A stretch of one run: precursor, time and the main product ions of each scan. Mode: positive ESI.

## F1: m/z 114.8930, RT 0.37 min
**Intense** 61.9691 69.0697 72.0806 74.0963 79.0541 96.0806 97.0645 111.1017

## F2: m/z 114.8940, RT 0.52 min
**Intense** 58.9307 69.0697 72.0806 74.0962 79.0541 85.0253 96.0807

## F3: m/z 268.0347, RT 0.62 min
**Intense** 136.0615 268.0339
**Moderate** 69.9230 219.0995 249.9535

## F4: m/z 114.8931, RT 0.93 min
**Intense** 72.0807 74.0599 79.0540 96.0804 97.0646

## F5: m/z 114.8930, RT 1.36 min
**Intense** 69.0698 72.0808 79.0541 96.0805

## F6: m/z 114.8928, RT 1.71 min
**Intense** 55.9880 61.9487 68.9108 69.0697 72.0806 74.0962 79.0540 91.0570 96.0806

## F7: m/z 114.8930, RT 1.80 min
**Intense** 53.0174 69.0698 72.0806 79.0540 96.0806 101.0222 106.1019 114.8923

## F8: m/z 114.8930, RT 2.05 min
**Intense** 60.9118 69.0697 72.0805 75.8871 79.0541 80.0572 96.0806

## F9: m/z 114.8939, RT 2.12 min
**Intense** 69.0698 72.0806 74.0964 79.0540 96.0807

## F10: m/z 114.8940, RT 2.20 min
**Intense** 69.0702 70.0650 72.0807 74.0965 79.0541 94.9184 96.0807 97.0169 105.8927

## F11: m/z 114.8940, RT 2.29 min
**Intense** 59.9534 69.0697 72.0806 74.0963 79.0540 96.0805

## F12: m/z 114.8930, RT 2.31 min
**Intense** 63.0056 70.0649 72.0806 79.0540 85.9566 96.0806 97.1175 103.8700

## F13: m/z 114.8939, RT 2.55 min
**Intense** 72.0807 74.0963 79.0540 96.0806 105.9117

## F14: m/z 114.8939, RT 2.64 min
**Intense** 69.0698 72.0807 74.0964 79.0540 96.0806 97.0644 114.8927

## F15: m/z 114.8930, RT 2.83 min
**Intense** 63.0075 69.0698 72.0806 74.0600 79.0540 96.0805

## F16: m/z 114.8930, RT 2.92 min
**Intense** 69.0697 72.0806 79.0541 96.0806

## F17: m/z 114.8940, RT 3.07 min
**Intense** 61.9241 69.0699 72.0806 73.9802 74.0600 79.0540 79.9446 96.0806

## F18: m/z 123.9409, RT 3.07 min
**Intense** 74.0920 82.0523 83.0601 83.8869 107.0601

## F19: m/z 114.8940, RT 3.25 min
**Intense** 54.0136 66.8895 70.9096 71.0845 72.0806 74.0962 79.0540 96.0806

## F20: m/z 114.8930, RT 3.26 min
**Intense** 72.0805 79.0540 93.0812 96.0806

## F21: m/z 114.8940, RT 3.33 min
**Intense** 50.9922 69.0699 72.0807 79.0541 96.0808 97.0647 101.0541 103.0464

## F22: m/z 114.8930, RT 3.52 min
**Intense** 69.0697 72.0806 74.0596 79.0540 96.0806

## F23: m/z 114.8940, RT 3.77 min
**Intense** 69.0495 69.0698 72.0806 79.0541 96.0806

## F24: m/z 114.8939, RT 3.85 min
**Intense** 55.0678 68.9738 69.0697 72.0806 74.0963 79.0540 96.0805 97.0645 114.8926

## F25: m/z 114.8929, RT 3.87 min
**Intense** 50.9562 66.9500 69.0697 72.0807 74.0600 79.0541 96.0807 110.9664 114.8927

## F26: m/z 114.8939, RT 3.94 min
**Intense** 51.0461 69.0698 72.0806 74.0963 76.8978 79.0540 86.0963 96.0805 97.0645

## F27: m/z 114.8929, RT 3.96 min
**Intense** 50.9833 54.9839 69.0699 72.0806 79.0541 96.0806

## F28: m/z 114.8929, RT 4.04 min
**Intense** 69.0699 72.0806 79.0540 96.0806 97.0644

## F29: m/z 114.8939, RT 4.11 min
**Intense** 69.0697 72.0806 74.0600 74.0963 79.0541 96.0807 98.0962

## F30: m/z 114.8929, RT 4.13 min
**Intense** 69.0698 72.0806 79.0541 96.0807 97.0647

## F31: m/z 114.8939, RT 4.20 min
**Intense** 70.0650 72.0806 74.0961 79.0541 96.0807

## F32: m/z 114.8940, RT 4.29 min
**Intense** 72.0807 74.0962 79.0540 96.0805 114.8929

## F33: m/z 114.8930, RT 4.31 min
**Intense** 51.8975 62.9259 69.0697 72.0808 79.0542 96.0806

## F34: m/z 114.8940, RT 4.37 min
**Intense** 69.0698 72.0806 79.0541 92.0823 96.0807 97.0646

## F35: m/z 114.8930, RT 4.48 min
**Intense** 69.0697 72.0806 74.0963 79.0540 96.0807

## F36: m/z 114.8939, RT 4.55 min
**Intense** 69.0699 72.0807 79.0541 96.0806

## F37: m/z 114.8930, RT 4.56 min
**Intense** 72.0807 79.0541 96.0805

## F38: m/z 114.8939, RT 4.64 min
**Intense** 54.9708 69.0698 72.0807 74.0599 74.0963 79.0540 96.0806 97.0646

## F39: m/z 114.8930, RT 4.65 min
**Intense** 69.0698 70.9925 72.0807 79.0540 86.0493 96.0807 97.0647 112.8790

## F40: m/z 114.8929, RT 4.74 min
**Intense** 69.0697 72.0806 79.0540 96.0806 103.8585 114.8933

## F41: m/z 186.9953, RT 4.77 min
**Intense** 104.9922
**Moderate** 102.0362 122.1057 130.1589

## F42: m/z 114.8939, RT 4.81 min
**Intense** 69.0699 72.0806 79.0540 96.0806 97.0036 111.1367

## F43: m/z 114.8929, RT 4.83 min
**Intense** 69.0697 72.0806 79.0540 96.0807 97.0647

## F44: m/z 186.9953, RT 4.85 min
**Intense** 104.9922
**Moderate** 82.0097 112.8950

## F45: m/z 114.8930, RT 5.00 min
**Intense** 69.0699 72.0806 79.0541 93.9149 96.0808 114.8931

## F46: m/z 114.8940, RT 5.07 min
**Intense** 69.0697 72.0807 74.0962 79.0540 96.0806

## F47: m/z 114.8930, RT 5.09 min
**Intense** 58.9084 69.0697 72.0806 79.0540 96.0806 97.0647 113.0790

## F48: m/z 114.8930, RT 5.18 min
**Intense** 69.0697 72.0806 74.0964 79.0540 96.0806

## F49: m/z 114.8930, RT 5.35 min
**Intense** 69.0698 72.0806 79.0542 96.0806

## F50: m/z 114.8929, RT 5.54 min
**Intense** 54.9118 61.8857 63.0101 69.0698 72.0806 79.0541 96.0808 101.1071

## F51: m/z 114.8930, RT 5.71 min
**Intense** 69.0697 72.0807 79.0541 80.0574 96.0808

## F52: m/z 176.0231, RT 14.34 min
**Intense** 98.9752 118.0861
**Moderate** 116.9857 142.1860

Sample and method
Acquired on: Thermo Fusion
Sample: material: metabolite standards; method: positive ion mode; run type: standard
Title: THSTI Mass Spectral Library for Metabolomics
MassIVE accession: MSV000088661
